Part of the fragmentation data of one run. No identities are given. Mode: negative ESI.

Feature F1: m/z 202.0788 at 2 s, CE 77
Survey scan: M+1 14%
strong (>30%): 63.0721 66.8812 81.9791 127.8632

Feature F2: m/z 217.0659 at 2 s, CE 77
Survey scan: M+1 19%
strong (>30%): 217.0657
medium (5-30%): 50.2052 56.7629 57.8748 62.9522 77.6354 83.2622 88.9756 101.7181 123.6695 184.5099

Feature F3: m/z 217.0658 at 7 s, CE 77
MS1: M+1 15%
strong (>30%): 217.0658
medium (5-30%): 50.0425 60.9296 77.0146

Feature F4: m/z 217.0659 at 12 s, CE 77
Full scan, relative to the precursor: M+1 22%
strong (>30%): 217.0659
medium (5-30%): 86.0891 91.9824 120.0577

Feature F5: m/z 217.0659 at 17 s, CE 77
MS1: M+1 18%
strong (>30%): 217.0659
medium (5-30%): 84.9067 127.9823 140.9649

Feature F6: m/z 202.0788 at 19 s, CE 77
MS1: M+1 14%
strong (>30%): 49.0196 52.2894 59.6683 77.5025 96.7490 107.0160 172.5483 173.5465

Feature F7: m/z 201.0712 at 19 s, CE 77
strong (>30%): 63.0489 87.1149 99.9913 113.0750 190.2197

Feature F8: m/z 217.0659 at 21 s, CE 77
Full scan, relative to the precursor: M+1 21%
strong (>30%): 217.0659
medium (5-30%): 54.1754 56.0311 62.2128 74.4801 85.8399 87.4035 91.3157 103.5687 126.2596 177.1993

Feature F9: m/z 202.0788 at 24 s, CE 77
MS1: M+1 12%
strong (>30%): 50.7139 59.8748 64.4585 65.3994 73.6688 87.1721 94.1139 146.8856 147.6991 176.5827

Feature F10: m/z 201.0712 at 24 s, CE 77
strong (>30%): 61.9854 161.1313 169.0334 181.8241

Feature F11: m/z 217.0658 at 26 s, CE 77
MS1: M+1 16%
strong (>30%): 217.0660
medium (5-30%): 53.0475 92.0535 171.0261

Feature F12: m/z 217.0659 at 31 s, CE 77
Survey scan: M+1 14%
strong (>30%): 217.0659
medium (5-30%): 52.0144 60.0557 64.9479

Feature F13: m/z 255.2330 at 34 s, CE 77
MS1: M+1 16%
strong (>30%): 255.2330
weak (<5%): 176.0358

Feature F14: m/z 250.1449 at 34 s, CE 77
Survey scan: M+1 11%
strong (>30%): 250.1447
weak (<5%): 52.9197 53.9532 61.9883 66.9491 68.0564 79.9572 96.9601 107.1365 164.0802 206.1637

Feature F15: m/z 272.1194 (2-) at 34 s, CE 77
strong (>30%): 96.9602 272.1197
medium (5-30%): 79.9574 95.9524 152.9865 391.2523
weak (<5%): 392.2559 447.2791

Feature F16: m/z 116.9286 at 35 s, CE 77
strong (>30%): 99.9259 116.9287
weak (<5%): 100.9260

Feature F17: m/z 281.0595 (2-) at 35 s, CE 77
strong (>30%): 79.9574 96.9602 281.0597
medium (5-30%): 98.9560 241.0814 464.3132 482.1616
weak (<5%): 95.9523 241.5824

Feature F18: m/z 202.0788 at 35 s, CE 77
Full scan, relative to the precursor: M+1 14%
strong (>30%): 123.0453
medium (5-30%): 79.9574
weak (<5%): 93.0346 95.0503 121.0296 172.9914

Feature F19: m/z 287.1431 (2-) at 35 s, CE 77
strong (>30%): 96.9601 287.1429
medium (5-30%): 79.9574 477.3255
weak (<5%): 95.9523 478.3283

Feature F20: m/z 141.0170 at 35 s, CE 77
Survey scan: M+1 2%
strong (>30%): 59.0139

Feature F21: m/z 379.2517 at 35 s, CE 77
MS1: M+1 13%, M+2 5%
strong (>30%): 283.2645 297.1532
medium (5-30%): 79.9574 119.0504 183.0121
weak (<5%): 298.1568

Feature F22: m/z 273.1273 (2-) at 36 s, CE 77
strong (>30%): 96.9602 273.1275
medium (5-30%): 79.9574 449.2945
weak (<5%): 95.9524 450.2978

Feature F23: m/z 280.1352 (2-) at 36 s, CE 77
strong (>30%): 96.9602 280.1353
medium (5-30%): 79.9575 463.3103
weak (<5%): 95.9524 464.3139

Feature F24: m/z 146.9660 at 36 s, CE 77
strong (>30%): 61.9884
weak (<5%): 45.9935

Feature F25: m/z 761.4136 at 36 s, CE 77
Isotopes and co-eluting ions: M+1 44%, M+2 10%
strong (>30%): 232.1352 508.2809 509.2850 510.2882 511.2898
medium (5-30%): 79.9577 96.9606 146.9656 233.1384 525.2820 635.3017 708.1677

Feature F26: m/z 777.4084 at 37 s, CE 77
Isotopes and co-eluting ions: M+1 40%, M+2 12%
strong (>30%): 524.2778 525.2810 526.2836 527.2855
medium (5-30%): 89.9749 127.0238 127.0297 128.1170 199.9158 245.1279 412.1053 497.3988 580.0955 700.8135

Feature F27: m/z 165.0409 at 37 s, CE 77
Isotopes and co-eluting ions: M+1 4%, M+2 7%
strong (>30%): 74.9908 149.0096
medium (5-30%): 59.9673 75.9622 93.0013 165.0408
weak (<5%): 91.0221

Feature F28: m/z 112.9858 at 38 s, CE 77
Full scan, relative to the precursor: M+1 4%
strong (>30%): 41.0033 68.9958 112.9883
medium (5-30%): 84.9931

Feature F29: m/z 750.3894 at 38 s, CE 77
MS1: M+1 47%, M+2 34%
strong (>30%): 374.2443 375.2476 524.2766
medium (5-30%): 204.1394 232.1342 318.1454 506.2656 508.2825 525.2793
weak (<5%): 334.1410

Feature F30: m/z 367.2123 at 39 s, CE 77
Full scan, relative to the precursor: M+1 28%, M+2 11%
strong (>30%): 59.0139 61.9884
medium (5-30%): 79.9575 96.9602 126.9958 170.9855 172.9826 283.2648 285.0445 367.2167
weak (<5%): 53.0641 128.9932 157.8940 192.1624 201.8135 292.2298

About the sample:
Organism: Mus musculus
Mass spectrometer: Thermo orbitrap exploris 240
Preparation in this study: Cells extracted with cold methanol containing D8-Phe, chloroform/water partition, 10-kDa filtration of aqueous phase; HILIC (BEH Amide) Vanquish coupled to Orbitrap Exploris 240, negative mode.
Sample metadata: material: differentiated brown adipocytes; genotype: control (empty vector); treatment: unlabeled BCAA; chromatography: HILIC; ACQUITY UPLC BEH Amide (100 × 2.1mm, 1.7um)
Dataset: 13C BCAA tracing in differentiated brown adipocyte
